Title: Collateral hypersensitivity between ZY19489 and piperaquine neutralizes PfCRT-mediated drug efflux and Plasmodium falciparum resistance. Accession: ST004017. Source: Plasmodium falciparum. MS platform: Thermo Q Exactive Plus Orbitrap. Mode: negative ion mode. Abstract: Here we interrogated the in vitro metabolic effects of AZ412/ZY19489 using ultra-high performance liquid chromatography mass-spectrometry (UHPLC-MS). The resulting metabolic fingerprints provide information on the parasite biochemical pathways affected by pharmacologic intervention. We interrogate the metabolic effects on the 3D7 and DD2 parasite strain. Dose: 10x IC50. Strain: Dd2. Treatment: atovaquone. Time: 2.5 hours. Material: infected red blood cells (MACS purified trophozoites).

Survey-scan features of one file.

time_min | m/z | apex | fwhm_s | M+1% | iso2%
14.45 | 514.953 | 1.2e5 | 7 | - | -
14.45 | 173.046 | 1.2e5 | 8 | - | -
14.45 | 219.563 | 7.0e4 | 5 | - | -
14.46 | 205.072 | 1.5e5 | 8 | - | -
14.46 | 176.926 | 1.0e5 | 5 | - | -
14.47 | 112.085 | 2.2e5 | 11 | - | -
14.47 | 208.062 | 1.1e5 | 6 | - | -
14.47 | 137.061 | 8.1e4 | 12 | - | -
14.48 | 154.966 | 2.9e5 | 6 | - | -
14.48 | 112.040 | 1.5e5 | 7 | - | -
14.48 | 192.971 | 1.1e5 | 5 | - | -
14.48 | 155.035 | 8.4e4 | 7 | - | -
14.48 | 213.113 | 7.2e4 | 18 | - | -
14.49 | 342.940 | 6.1e5 | 5 | 4 | -
14.49 | 334.958 | 3.1e5 | 4 | - | -
14.49 | 203.056 | 2.7e5 | 12 | - | -
14.49 | 173.009 | 2.6e5 | 5 | - | -
14.49 | 260.150 | 1.8e5 | 28 | - | -
14.49 | 256.960 | 1.4e5 | 59 | - | -
14.49 | 518.903 | 8.9e4 | 5 | - | -
14.49 | 191.056 | 7.1e4 | 5 | - | -
14.50 | 153.056 | 1.8e5 | 8 | - | -
14.50 | 156.067 | 1.1e5 | 28 | - | -
14.51 | 200.129 | 2.4e5 | 14 | 11 | -
14.51 | 155.075 | 7.7e4 | 11 | - | -
14.52 | 166.023 | 2.0e5 | 5 | - | -
14.52 | 268.192 | 1.3e5 | 11 | 17 | -
14.52 | 240.124 | 8.7e4 | 17 | - | -
14.54 | 185.082 | 2.4e5 | 16 | 10 | -
14.54 | 630.275 | 1.2e5 | 5 | 28 | -
14.55 | 171.067 | 7.0e5 | 7 | 8 | -
14.55 | 189.077 | 5.4e5 | 8 | 10 | -
14.55 | 127.077 | 8.6e4 | 26 | - | -
14.55 | 217.089 | 7.6e4 | 8 | - | -
14.55 | 261.096 | 7.6e4 | 14 | - | -
14.56 | 194.030 | 1.3e5 | 16 | - | -
14.56 | 262.038 | 1.0e5 | 12 | - | -
14.56 | 217.035 | 9.6e4 | 14 | - | -
14.56 | 263.035 | 7.1e4 | 12 | - | -
14.57 | 141.056 | 6.8e5 | 20 | 8 | -
14.57 | 261.042 | 6.9e4 | 11 | - | -
14.58 | 211.098 | 3.6e5 | 7 | 13 | -
14.58 | 218.031 | 1.8e5 | 13 | - | -
14.58 | 219.028 | 1.4e5 | 13 | - | -
14.58 | 168.981 | 8.6e4 | 6 | - | -
14.58 | 224.057 | 7.8e4 | 6 | - | -
14.59 | 161.082 | 5.5e5 | 8 | 7 | -
14.59 | 452.953 | 1.5e5 | 6 | - | -
14.59 | 246.135 | 9.3e4 | 74 | - | -
14.59 | 199.098 | 8.1e4 | 9 | - | -
14.60 | 281.122 | 9.9e4 | 7 | - | -
14.60 | 179.015 | 8.6e4 | 19 | - | -
14.60 | 777.952 | 8.2e4 | 6 | - | -
14.60 | 523.990 | 7.9e4 | 6 | - | -
14.60 | 427.020 | 7.9e4 | 5 | - | -
14.60 | 853.053 | 7.0e4 | 4 | - | -
14.61 | 448.005 | 1.1e5 | 6 | - | -
14.61 | 623.969 | 8.8e4 | 6 | - | -
14.63 | 152.019 | 2.9e5 | 26 | - | -
14.63 | 197.023 | 1.2e5 | 17 | - | -
14.63 | 196.026 | 1.2e5 | 17 | - | -
14.63 | 238.038 | 9.2e4 | 12 | - | -
14.63 | 133.009 | 8.4e4 | 20 | - | -
14.63 | 201.094 | 8.0e4 | 7 | - | -
14.64 | 153.016 | 4.0e5 | 27 | - | -
14.64 | 401.016 | 2.1e5 | 5 | - | -
14.64 | 195.027 | 1.3e5 | 17 | - | -
14.64 | 220.027 | 1.3e5 | 13 | - | -
14.64 | 185.046 | 7.4e4 | 14 | - | -
14.66 | 259.097 | 9.4e4 | 6 | - | -
14.66 | 244.119 | 7.0e4 | 7 | - | -
14.67 | 115.077 | 2.5e5 | 5 | - | -
14.67 | 219.143 | 1.3e5 | 84 | - | -
14.67 | 191.090 | 1.1e5 | 5 | - | -
14.67 | 251.112 | 8.4e4 | 7 | - | -
14.67 | 258.101 | 7.0e4 | 5 | - | -
14.68 | 286.239 | 5.5e5 | 9 | 18 | -
14.68 | 189.094 | 2.6e5 | 7 | - | -
14.68 | 219.087 | 1.8e5 | 23 | - | -
14.68 | 175.061 | 1.3e5 | 8 | - | -
14.68 | 303.084 | 1.1e5 | 6 | - | -
14.69 | 416.358 | 8.2e4 | 11 | - | -
14.73 | 304.079 | 2.9e5 | 5 | 11 | -
14.73 | 199.061 | 2.6e5 | 7 | 12 | -
14.74 | 415.355 | 3.1e5 | 13 | - | -
14.74 | 287.078 | 1.3e5 | 5 | - | -
14.75 | 317.099 | 9.4e4 | 5 | - | -
14.81 | 196.976 | 2.1e5 | 6 | - | -
14.81 | 219.087 | 1.8e5 | 24 | - | -
14.81 | 259.166 | 7.2e4 | 12 | - | -
14.82 | 272.114 | 4.0e5 | 6 | 12 | -
14.82 | 228.124 | 3.2e5 | 7 | 12 | -
14.82 | 217.003 | 3.0e5 | 78 | - | -
14.82 | 158.082 | 1.9e5 | 15 | - | -
14.82 | 182.989 | 1.6e5 | 24 | - | -
14.82 | 410.028 | 1.4e5 | 5 | - | -
14.82 | 289.068 | 1.2e5 | 5 | - | -
14.83 | 167.108 | 8.4e4 | 8 | - | -
14.83 | 377.136 | 8.1e4 | 5 | - | -
14.84 | 113.061 | 7.5e4 | 9 | - | -
